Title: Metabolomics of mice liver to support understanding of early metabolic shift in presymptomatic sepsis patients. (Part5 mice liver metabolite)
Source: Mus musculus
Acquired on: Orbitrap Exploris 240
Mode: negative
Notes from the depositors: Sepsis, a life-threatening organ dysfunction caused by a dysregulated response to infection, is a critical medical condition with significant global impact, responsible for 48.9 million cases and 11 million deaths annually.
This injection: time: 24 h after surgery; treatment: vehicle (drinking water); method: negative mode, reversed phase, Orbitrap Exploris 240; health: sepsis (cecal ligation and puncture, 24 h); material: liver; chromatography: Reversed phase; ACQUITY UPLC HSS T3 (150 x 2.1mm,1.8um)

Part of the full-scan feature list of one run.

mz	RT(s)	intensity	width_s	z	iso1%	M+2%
134.895	385	3.7e4	5	-	-	-
99.926	385	3.6e4	3	-	-	-
114.918	385	3.4e4	20	-	-	-
356.984	387	2.1e5	3	-	-	-
293.151	387	2.1e5	3	-	-	-
377.041	387	1.7e5	3	-	-	-
146.082	387	1.5e5	3	-	-	-
358.981	387	1.4e5	2	-	-	-
331.036	387	9.9e4	3	-	-	-
379.990	387	5.8e4	2	-	-	-
214.926	387	3.6e4	7	-	-	-
213.964	388	1.2e5	4	-	-	-
330.203	388	1.1e5	3	-	-	-
130.875	388	4.3e4	53	-	-	-
261.865	388	3.5e4	44	-	-	-
197.890	389	1.2e5	74	-	-	-
153.900	389	1.2e5	87	-	-	-
357.214	389	4.6e4	3	-	-	-
187.842	389	3.8e4	32	-	-	-
504.210	389	3.4e4	3	-	-	-
269.975	389	7.6e4	3	-	-	-
195.874	389	6.5e4	62	-	-	-
220.896	389	4.4e4	49	-	-	-
206.855	389	3.4e4	45	-	-	-
760.400	390	1.0e5	3	2	91	-
204.897	390	5.3e4	56	-	-	-
644.306	391	1.1e5	3	-	-	-
271.166	391	6.9e4	3	-	-	-
191.843	391	3.4e4	43	-	-	-
408.063	391	2.0e5	3	-	-	-
398.034	391	1.6e5	3	-	-	-
544.299	391	1.4e5	2	-	-	-
626.388	391	6.2e4	3	-	-	-
363.065	391	5.9e4	3	-	-	-
275.906	391	5.4e4	46	-	-	-
257.049	391	5.0e4	5	-	-	-
151.040	391	4.3e4	4	-	-	-
331.939	392	1.4e5	3	-	-	-
321.911	392	1.2e5	3	-	-	-
341.968	392	1.1e5	3	-	-	-
323.908	392	8.7e4	3	-	-	-
865.910	392	6.8e4	3	2	122	-
313.879	392	5.1e4	3	-	-	-
599.274	393	8.3e4	3	2	58	-
358.198	393	7.7e4	3	-	-	-
489.235	393	5.4e4	3	-	-	-
343.198	393	7.3e4	3	-	-	-
385.246	394	3.2e4	3	-	-	-
779.388	395	1.5e5	3	2	97	-
302.151	395	9.5e4	3	-	-	-
327.135	395	1.1e5	3	-	-	-
187.007	395	7.5e4	3	-	-	-
133.906	395	4.9e4	3	-	-	-
388.094	396	2.0e5	3	-	-	-
378.065	396	1.5e5	3	-	-	-
634.332	396	1.2e5	3	2	54	-
300.193	396	1.1e5	3	-	-	-
368.036	396	9.3e4	3	-	-	-
370.034	396	5.4e4	3	-	-	-
380.062	396	3.9e4	3	-	-	-
169.925	397	7.5e4	42	-	-	-
94.917	397	3.5e4	55	-	-	-
146.961	397	8.4e4	123	-	-	-
399.273	397	6.7e4	3	-	-	-
371.266	397	6.4e4	2	-	-	-
151.884	397	5.8e4	33	-	-	-
303.926	397	3.9e4	7	-	-	-
102.934	398	5.1e4	10	-	-	-
289.895	398	3.5e4	24	-	-	-
243.890	399	1.3e5	81	-	-	-
316.188	399	1.1e5	4	-	-	-
92.920	399	9.0e4	76	-	-	-
159.066	399	6.0e4	4	-	-	-
297.827	399	5.3e4	78	-	-	-
133.907	400	6.8e4	16	-	-	-
575.266	400	5.4e4	2	-	-	-
193.877	401	1.8e5	72	-	-	-
123.902	401	9.7e4	37	-	-	-
344.183	401	5.7e4	3	-	-	-
769.891	401	3.3e4	3	-	-	-
378.065	401	2.1e5	3	-	-	-
358.198	401	1.7e5	3	-	-	-
368.036	401	8.5e4	3	-	-	-
380.062	401	7.5e4	3	-	-	-
295.112	402	1.2e5	2	-	-	-
358.181	402	1.0e5	2	-	-	-
261.125	402	7.1e4	3	-	-	-
487.108	402	6.9e4	3	-	-	-
226.900	402	3.4e4	36	-	-	-
444.197	403	1.7e5	3	-	-	-
163.929	403	1.1e5	72	-	-	-
270.971	403	5.9e4	42	-	-	-
392.183	403	6.8e4	3	-	-	-
273.146	403	5.7e4	4	-	-	-
341.935	404	4.8e4	5	-	-	-
121.029	405	1.1e5	3	-	-	-
154.974	405	4.3e4	56	-	-	-
754.383	405	3.5e4	3	-	-	-
331.906	405	3.4e4	7	-	-	-
243.135	405	1.2e5	3	-	-	-
452.238	405	1.0e5	3	-	-	-
718.363	405	9.7e4	3	2	101	-
207.012	405	7.6e4	3	-	-	-
401.240	405	6.9e4	3	-	-	-
374.222	405	6.4e4	3	-	-	-
384.250	405	4.2e4	3	-	-	-
422.078	406	1.5e5	3	-	-	-
234.924	406	1.1e5	43	-	-	-
289.934	406	7.2e4	25	-	-	-
402.021	406	5.4e4	4	-	-	-
121.905	406	3.7e4	10	-	-	-
881.476	406	3.6e4	3	-	-	-
192.993	407	1.8e5	80	-	-	-
472.242	407	9.3e4	4	-	-	-
690.800	407	5.5e4	3	-	-	-
766.413	407	6.1e4	3	-	-	-
159.066	407	4.9e4	5	-	-	-
115.076	407	3.5e4	4	-	-	-
149.887	408	1.5e5	61	-	-	-
513.255	408	1.4e5	3	-	-	-
762.397	408	5.0e4	3	-	-	-
102.934	408	4.9e4	3	-	-	-
435.239	408	4.5e4	3	-	-	-
442.217	409	1.6e5	3	-	-	-
245.887	409	5.3e4	27	-	-	-
845.453	409	1.6e5	3	2	101	-
837.459	409	5.4e4	3	2	119	-
316.167	409	5.2e4	3	-	-	-
271.065	409	5.1e4	4	-	-	-
392.219	409	4.8e4	3	-	-	-
271.893	409	4.6e4	50	-	-	-
726.319	410	1.4e5	3	2	77	-
439.236	410	4.2e4	3	-	-	-
412.050	411	1.7e5	4	-	-	-
331.036	411	8.0e4	3	-	-	-
236.979	411	7.9e4	5	-	-	-
377.041	411	6.4e4	3	-	-	-
402.021	411	5.6e4	3	-	-	-
414.047	411	5.2e4	3	-	-	-
391.149	411	4.8e4	3	-	-	-
404.018	411	4.4e4	4	-	-	-
747.343	411	3.8e4	3	-	-	-
377.081	411	3.7e4	4	-	-	-
345.143	411	3.4e4	3	-	-	-
629.803	412	1.4e5	3	2	82	-
401.241	412	1.1e5	3	-	-	-
311.943	412	6.9e4	3	-	-	-
142.914	412	6.5e4	4	-	-	-
230.140	412	6.2e4	3	-	-	-
186.904	412	4.1e4	20	-	-	-
662.290	412	1.1e5	3	2	90	-
301.914	412	7.2e4	3	-	-	-
372.214	412	6.6e4	3	-	-	-
357.948	412	6.2e4	3	-	-	-
486.786	412	3.6e4	3	-	-	-
739.845	413	1.8e5	3	2	69	-
555.265	413	1.4e5	3	-	-	-
471.207	413	1.1e5	3	-	-	-
271.929	413	6.4e4	43	-	-	-
138.907	414	1.3e5	94	-	-	-
243.135	414	1.3e5	4	-	-	-
910.414	414	8.2e4	4	1	55	-
371.230	414	6.5e4	7	-	-	-
279.112	414	6.3e4	3	-	-	-
198.114	414	5.2e4	5	-	-	-
783.363	414	4.8e4	3	-	-	-
131.071	414	3.4e4	15	-	-	-
306.131	414	3.3e4	3	-	-	-
454.267	415	1.8e5	3	-	-	-
311.140	415	2.0e5	3	-	-	-
300.193	415	6.7e4	3	-	-	-
456.062	415	6.4e4	3	-	-	-
102.934	415	4.1e4	9	-	-	-
617.316	415	3.9e4	3	-	-	-
316.167	416	9.1e4	3	-	-	-
348.193	416	7.3e4	3	-	-	-
689.823	416	7.0e4	3	-	-	-
360.196	416	6.4e4	3	-	-	-
133.907	416	4.4e4	9	-	-	-
358.198	417	2.0e5	3	-	-	-
274.166	417	1.1e5	3	-	-	-
330.204	417	8.6e4	5	-	-	-
528.287	417	8.4e4	3	-	-	-
454.217	417	8.2e4	3	-	-	-
397.246	417	5.0e4	4	-	-	-
428.201	417	3.5e4	5	-	-	-
333.178	417	1.1e5	3	-	-	-
653.801	417	9.8e4	3	2	74	-
314.209	417	9.3e4	7	-	-	-
406.198	417	6.0e4	3	-	-	-
433.246	417	6.0e4	2	-	-	-
712.349	417	5.9e4	3	-	-	-
306.159	417	5.8e4	3	-	-	-
660.842	417	5.5e4	2	2	93	-
316.188	417	5.3e4	3	-	-	-
270.182	417	4.6e4	3	-	-	-
378.203	418	7.2e4	3	-	-	-
487.306	418	6.0e4	2	-	-	-
243.026	418	3.9e4	3	-	-	-
565.322	418	3.9e4	4	-	-	-
